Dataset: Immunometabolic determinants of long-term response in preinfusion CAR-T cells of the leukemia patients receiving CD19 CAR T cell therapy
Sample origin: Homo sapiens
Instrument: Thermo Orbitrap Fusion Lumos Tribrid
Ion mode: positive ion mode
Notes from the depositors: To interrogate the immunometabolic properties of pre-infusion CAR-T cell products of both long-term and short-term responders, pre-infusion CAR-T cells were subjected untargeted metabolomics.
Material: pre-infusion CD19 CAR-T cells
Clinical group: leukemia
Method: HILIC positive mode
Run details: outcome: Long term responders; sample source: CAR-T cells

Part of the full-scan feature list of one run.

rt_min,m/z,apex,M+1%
7.68,154.059,2.0e5,-
7.68,244.980,1.7e5,-
7.68,162.907,1.5e5,-
7.69,188.103,5.9e5,9
7.69,97.076,4.5e5,-
7.71,131.118,8.8e5,-
7.71,142.948,3.7e5,-
7.71,107.967,2.9e5,-
7.72,361.066,1.1e5,-
7.73,81.045,2.7e5,-
7.73,80.948,2.0e5,-
7.73,83.060,6.0e5,-
7.75,225.208,5.8e5,15
7.75,97.076,4.6e5,-
7.75,125.107,3.7e5,-
7.76,236.998,1.1e5,-
7.77,115.087,6.9e5,-
7.78,83.060,5.7e5,-
7.80,217.062,6.3e5,-
7.80,195.080,5.8e5,-
7.80,239.044,2.0e5,-
7.83,120.066,5.4e5,-
7.83,122.081,4.5e5,-
7.83,420.073,2.2e5,16
7.83,417.098,1.7e5,-
7.84,100.076,2.7e5,-
7.84,455.054,2.0e5,-
7.85,126.136,5.7e5,-
7.85,124.052,4.5e5,-
7.85,393.054,4.3e5,-
7.85,395.051,1.3e5,-
7.85,178.285,1.1e5,-
7.86,164.029,3.2e5,-
7.86,117.066,2.9e5,-
7.87,160.133,8.3e5,8
7.88,120.065,9.7e5,-
7.88,83.060,6.7e5,-
7.89,423.064,6.5e5,15
7.89,450.083,3.0e5,-
7.89,102.055,2.6e5,-
7.89,74.060,1.8e5,-
7.89,506.145,1.6e5,-
7.89,350.106,9.4e4,-
7.90,129.066,5.9e5,8
7.90,347.094,5.0e5,11
7.90,331.143,2.5e5,-
7.90,97.028,1.9e5,-
7.90,633.137,1.6e5,-
7.91,104.071,6.5e5,5
7.91,447.109,3.0e5,-
7.91,87.044,1.9e5,-
7.92,122.081,5.0e5,-
7.93,333.079,1.1e6,14
7.93,361.074,8.5e5,16
7.93,381.079,5.6e5,12
7.93,351.069,5.3e5,14
7.93,97.028,2.6e5,-
7.93,386.124,1.8e5,-
7.93,127.039,1.7e5,-
7.93,729.203,1.7e5,28
7.93,91.275,1.6e5,-
7.93,367.150,1.2e5,-
7.93,317.084,1.0e5,-
7.93,203.052,9.6e4,-
7.94,359.125,6.1e5,-
7.94,174.087,3.5e5,-
7.94,295.103,2.0e5,-
7.94,85.028,1.6e5,-
7.94,217.130,1.6e5,-
7.94,288.087,1.5e5,-
7.94,91.277,1.2e5,-
7.95,406.132,7.0e5,18
7.95,381.100,2.9e5,-
7.95,349.132,2.6e5,21
7.95,765.179,2.4e5,27
7.95,101.060,2.4e5,-
7.95,387.087,2.3e5,-
7.95,358.135,1.3e5,-
7.95,603.204,1.1e5,-
7.96,707.221,3.1e5,-
7.96,677.210,2.5e5,27
7.96,368.113,2.2e5,17
7.96,365.063,9.5e4,-
7.97,379.085,2.6e5,-
7.98,365.132,5.3e5,14
7.98,365.127,3.7e5,-
7.98,325.113,2.0e5,-
7.98,343.124,1.5e5,-
7.98,501.199,1.1e5,-
7.98,792.198,1.0e5,-
7.99,131.118,9.8e5,-
7.99,178.284,1.9e5,-
7.99,362.097,1.6e5,-
7.99,351.090,1.4e5,-
7.99,120.081,1.2e5,-
7.99,174.033,1.2e5,-
7.99,619.199,1.0e5,-
7.99,224.095,9.8e4,-
8.00,430.162,3.3e5,-
8.00,259.081,9.3e4,-
8.01,148.043,2.9e5,-
8.01,462.119,1.8e5,-
8.01,441.092,1.7e5,19
8.01,147.121,1.7e5,-
8.02,485.064,4.2e5,17
8.02,369.076,2.3e5,-
8.03,247.058,5.4e5,-
8.03,269.040,4.4e5,-
8.03,241.071,1.4e5,-
8.03,98.984,1.2e5,-
8.03,274.092,1.1e5,-
8.03,291.022,3.7e5,-
8.03,252.144,1.6e5,-
8.03,186.995,1.3e5,-
8.03,349.122,9.5e4,-
8.04,83.060,5.6e5,-
8.04,312.129,2.5e5,-
8.04,120.003,1.5e5,-
8.06,417.098,1.1e5,-
8.07,334.111,3.8e5,-
8.07,107.967,1.4e5,-
8.08,203.114,2.9e5,-
8.09,393.054,3.8e5,12
8.09,345.046,1.9e5,-
8.09,352.019,1.2e5,-
8.09,367.028,1.2e5,-
8.09,302.940,1.1e5,-
8.10,131.118,9.2e5,-
8.10,255.101,4.3e5,-
8.10,277.083,3.3e5,-
8.10,420.073,1.5e5,-
8.10,156.113,1.2e5,-
8.11,83.060,6.1e5,-
8.11,97.076,4.5e5,-
8.11,314.085,1.4e5,-
8.12,257.090,2.5e5,-
8.12,158.154,1.5e5,-
8.13,266.173,1.8e5,-
8.13,279.072,9.6e4,-
8.14,115.087,7.2e5,-
8.14,362.095,1.1e5,-
8.15,203.220,2.6e5,-
8.15,111.092,1.3e5,-
8.16,80.131,2.9e5,-
8.16,252.144,1.9e5,-
8.17,197.103,7.7e5,11
8.17,115.087,7.2e5,-
8.17,97.076,4.5e5,-
8.18,365.070,2.2e5,-
8.18,220.019,9.6e4,-
8.18,110.071,1.4e5,-
8.19,221.019,5.3e5,-
8.19,97.076,4.8e5,-
8.19,131.053,3.9e5,15
8.19,104.107,3.6e5,-
8.19,226.084,3.2e5,-
8.19,537.195,1.5e5,-
8.20,131.118,1.0e6,-
8.20,400.051,3.7e5,-
8.20,338.051,2.9e5,-
8.20,296.066,2.4e5,-
8.20,592.197,2.2e5,-
8.20,184.073,1.5e5,-
8.20,248.066,1.4e5,-
8.20,106.099,1.2e5,-
8.21,448.143,2.9e5,-
8.22,211.192,1.8e5,-
8.22,166.053,1.5e5,-
8.22,503.146,1.4e5,-
8.22,647.200,1.0e5,-
8.23,124.052,4.6e5,-
8.23,123.055,4.3e5,-
8.23,169.058,4.1e5,-
8.23,455.054,2.9e5,11
8.23,238.045,2.9e5,-
8.23,216.063,2.5e5,-
8.23,359.091,1.7e5,-
8.23,260.027,1.5e5,-
8.24,83.060,5.5e5,-
8.24,310.999,1.4e5,-
8.25,175.108,9.9e4,-
8.28,106.050,4.0e5,-
8.28,220.019,1.6e5,-
8.28,161.092,1.3e5,-
8.29,150.014,2.4e5,-
8.29,236.998,2.3e5,-
8.29,346.124,1.1e5,-
8.30,97.076,4.5e5,-
8.30,186.995,1.0e5,-
8.32,122.081,6.0e5,-
8.32,162.907,1.1e5,-
8.32,80.948,9.6e4,-
8.33,255.101,1.8e5,-
8.34,288.203,4.3e5,12
8.34,277.083,1.5e5,-
8.35,185.078,1.7e5,-
8.35,207.060,1.2e5,-
8.35,131.118,1.1e6,-
8.35,158.165,1.1e5,-
8.36,385.129,4.5e5,-
